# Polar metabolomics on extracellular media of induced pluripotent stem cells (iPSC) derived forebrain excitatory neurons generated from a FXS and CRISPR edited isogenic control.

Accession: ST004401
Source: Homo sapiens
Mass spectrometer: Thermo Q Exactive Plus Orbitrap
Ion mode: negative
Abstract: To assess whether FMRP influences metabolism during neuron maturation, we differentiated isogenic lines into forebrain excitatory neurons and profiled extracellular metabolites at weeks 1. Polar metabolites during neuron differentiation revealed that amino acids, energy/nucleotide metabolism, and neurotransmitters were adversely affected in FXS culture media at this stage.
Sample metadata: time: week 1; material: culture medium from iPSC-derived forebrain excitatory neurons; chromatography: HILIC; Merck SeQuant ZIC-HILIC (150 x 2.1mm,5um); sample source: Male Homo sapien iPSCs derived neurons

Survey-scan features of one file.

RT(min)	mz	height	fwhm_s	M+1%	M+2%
5.26	194.905	6.4e4	22	-	-
5.26	157.012	4.8e4	9	-	-
5.26	248.150	4.6e4	23	-	-
5.26	165.018	4.0e4	9	-	-
5.27	270.976	5.9e4	11	-	-
5.29	117.020	1.9e5	9	-	-
5.29	147.055	8.8e4	43	-	-
5.29	129.018	7.0e4	34	-	-
5.29	131.060	6.9e4	7	-	-
5.29	206.046	6.8e4	22	-	-
5.29	134.054	6.6e4	7	-	-
5.29	188.082	6.1e4	19	-	-
5.29	112.050	5.6e4	14	-	-
5.29	123.066	5.4e4	10	-	-
5.29	208.062	5.1e4	20	-	-
5.29	256.120	4.9e4	4	-	-
5.29	189.089	4.7e4	12	-	-
5.29	155.045	4.4e4	6	-	-
5.29	180.041	4.3e4	10	-	-
5.29	186.041	4.0e4	13	-	-
5.29	107.060	3.7e4	9	-	-
5.29	151.070	3.5e4	12	-	-
5.29	312.011	3.1e4	13	-	-
5.31	187.041	2.2e5	12	-	-
5.31	76.003	1.6e5	13	-	-
5.31	149.054	8.1e4	14	-	-
5.31	109.003	7.9e4	9	-	-
5.31	181.051	6.7e4	6	-	-
5.31	119.043	6.5e4	12	-	-
5.31	84.019	6.4e4	12	-	-
5.31	72.992	5.2e4	14	-	-
5.31	186.045	4.9e4	10	-	-
5.31	215.140	4.8e4	10	-	-
5.31	176.093	4.5e4	6	-	-
5.31	199.098	4.4e4	6	-	-
5.31	137.054	4.4e4	16	-	-
5.31	100.998	4.3e4	12	-	-
5.31	182.056	4.2e4	6	-	-
5.31	149.071	3.9e4	7	-	-
5.31	194.056	3.9e4	7	-	-
5.31	84.044	3.6e4	20	-	-
5.32	468.129	1.4e5	6	-	-
5.32	317.148	8.3e4	8	13	-
5.32	398.087	5.7e4	4	-	-
5.32	228.932	4.8e4	14	-	-
5.33	162.959	9.6e4	16	-	-
5.33	113.023	4.2e4	16	-	-
5.36	89.026	1.8e5	12	-	-
5.36	107.037	1.2e5	9	-	-
5.36	89.050	7.6e4	10	-	-
5.36	74.992	5.0e4	23	-	-
5.36	136.998	4.4e4	16	-	-
5.38	167.107	4.6e4	10	-	-
5.39	283.164	8.7e4	7	12	-
5.41	215.064	1.4e5	7	-	-
5.41	103.039	1.3e5	19	-	-
5.41	90.970	1.1e5	40	-	-
5.41	185.111	8.2e4	42	-	-
5.41	117.055	3.9e4	6	-	-
5.41	107.049	3.7e4	6	-	-
5.43	117.020	1.3e5	7	-	-
5.43	165.091	8.4e4	20	-	-
5.43	71.012	7.4e4	24	-	-
5.43	219.077	5.7e4	9	-	-
5.43	148.070	3.2e4	6	-	-
5.43	136.039	3.2e4	6	-	-
5.43	248.973	3.2e4	9	-	-
5.44	390.168	3.6e4	6	-	-
5.45	222.077	1.8e5	24	-	-
5.45	299.066	8.7e4	7	-	-
5.45	96.976	6.0e4	30	-	-
5.45	163.112	5.2e4	23	-	-
5.45	365.038	3.8e4	7	-	-
5.48	411.057	1.3e5	6	13	-
5.48	244.897	4.4e4	4	-	-
5.48	419.043	2.9e4	4	-	-
5.50	519.155	5.9e4	6	-	-
5.50	757.254	5.0e4	7	-	-
5.50	139.061	4.9e4	7	-	-
5.50	151.070	4.8e4	6	-	-
5.51	530.239	5.3e4	7	-	-
5.53	117.020	2.6e5	9	-	-
5.53	164.082	1.7e5	29	-	-
5.53	132.019	1.6e5	6	-	-
5.53	76.003	1.6e5	7	-	-
5.53	98.035	1.4e5	6	-	-
5.53	79.029	1.4e5	6	-	-
5.53	122.071	1.3e5	24	-	-
5.53	149.035	1.2e5	6	-	-
5.53	115.014	1.1e5	6	-	-
5.53	146.046	1.1e5	9	-	-
5.53	97.003	1.1e5	6	-	-
5.53	94.040	9.6e4	9	-	-
5.53	197.058	9.1e4	6	-	-
5.53	123.030	8.7e4	4	-	-
5.53	160.070	8.7e4	11	-	-
5.53	106.036	8.2e4	6	-	-
5.53	119.035	8.1e4	7	-	-
5.53	187.081	7.6e4	7	-	-
5.53	164.065	7.6e4	6	-	-
5.53	158.081	7.5e4	26	-	-
5.53	231.100	7.4e4	4	-	-
5.53	122.054	7.3e4	6	-	-
5.53	220.084	7.2e4	6	-	-
5.53	96.044	7.0e4	9	-	-
5.53	186.067	6.8e4	6	-	-
5.53	135.038	6.7e4	6	-	-
5.53	215.104	6.5e4	7	-	-
5.53	214.109	6.5e4	13	-	-
5.53	187.098	6.4e4	32	-	-
5.53	208.062	6.3e4	7	-	-
5.53	181.051	6.3e4	14	-	-
5.53	258.100	6.2e4	6	-	-
5.53	231.088	6.1e4	5	-	-
5.53	217.084	6.0e4	11	-	-
5.53	141.066	5.9e4	26	-	-
5.53	131.060	5.8e4	9	-	-
5.53	123.066	5.5e4	7	-	-
5.53	174.041	5.5e4	11	-	-
5.53	199.081	5.5e4	10	-	-
5.53	189.089	5.3e4	9	-	-
5.53	126.055	5.3e4	32	-	-
5.53	141.020	5.3e4	9	-	-
5.53	285.110	5.3e4	4	-	-
5.53	153.066	5.2e4	6	-	-
5.53	176.065	5.0e4	9	-	-
5.53	149.071	4.4e4	6	-	-
5.53	211.098	4.1e4	7	-	-
5.53	205.092	3.9e4	6	-	-
5.53	110.071	3.9e4	6	-	-
5.53	240.143	3.8e4	6	-	-
5.53	283.131	3.5e4	3	-	-
5.53	293.127	3.1e4	3	-	-
5.53	291.112	3.1e4	3	-	-
5.53	233.104	3.0e4	6	-	-
5.53	269.080	3.2e4	5	-	-
5.55	196.072	2.6e5	17	-	-
5.55	226.084	4.8e4	6	-	-
5.57	146.024	1.1e5	40	-	-
5.60	431.172	4.7e4	4	-	-
5.60	237.206	2.5e5	5	-	-
5.62	337.017	4.5e4	11	-	-
5.62	103.998	3.9e4	6	-	-
5.67	237.133	2.0e5	7	-	-
5.67	241.091	9.8e4	17	-	-
5.67	277.071	8.5e4	8	-	-
5.67	237.118	1.2e5	8	-	-
5.67	473.175	7.8e4	14	-	-
5.69	434.172	2.2e5	16	-	-
5.69	93.970	1.4e5	16	-	-
5.72	97.162	1.4e5	10	-	-
5.74	240.084	1.2e5	10	-	-
5.74	252.100	1.1e5	11	-	-
5.76	116.024	2.6e5	7	-	-
5.76	196.062	2.5e5	16	-	-
5.76	200.094	2.1e5	28	-	-
5.76	253.086	1.9e5	12	-	-
5.76	150.030	1.8e5	7	-	-
5.76	299.092	1.7e5	16	-	-
5.76	713.290	1.5e5	8	-	-
5.76	193.065	1.3e5	13	-	-
5.76	223.073	1.2e5	7	-	-
5.77	251.070	1.4e5	10	-	-
5.77	293.049	1.1e5	16	-	-
5.79	161.082	2.7e5	8	-	-
5.79	228.089	2.6e5	7	-	-
5.79	79.953	2.5e5	11	-	-
5.79	111.055	2.3e5	46	-	-
5.79	251.105	1.3e5	11	-	-
5.79	229.084	1.3e5	7	-	-
5.81	140.071	1.2e5	26	-	-
5.83	281.248	7.6e4	4	-	-
5.83	317.102	6.1e4	6	-	-
5.86	89.013	1.8e5	16	-	-
5.86	199.062	1.7e5	6	-	-
5.86	140.985	9.1e4	17	-	-
5.86	269.116	8.5e4	7	-	-
5.86	90.026	7.3e4	21	-	-
5.86	246.099	6.6e4	4	-	-
5.86	236.094	4.2e4	10	-	-
5.88	183.067	2.6e5	60	-	-
5.88	130.073	2.2e5	13	-	-
5.88	158.046	2.2e5	57	-	-
5.88	117.020	2.1e5	8	-	-
5.88	152.045	1.8e5	52	-	-
5.88	164.046	1.8e5	53	-	-
5.88	200.057	1.7e5	19	-	-
5.88	143.035	1.2e5	20	-	-
5.88	130.105	1.2e5	4	-	-
5.88	92.974	1.1e5	67	-	-
5.88	177.041	1.1e5	52	-	-
5.88	115.050	8.8e4	34	-	-
5.88	135.944	8.5e4	57	-	-
5.88	185.046	7.7e4	14	-	-
5.88	277.071	7.3e4	4	-	-
5.88	197.058	7.0e4	9	-	-
5.88	119.043	6.5e4	10	-	-
5.88	241.217	6.3e4	13	-	-
5.88	236.978	5.8e4	5	-	-
5.90	119.060	1.7e5	52	-	-
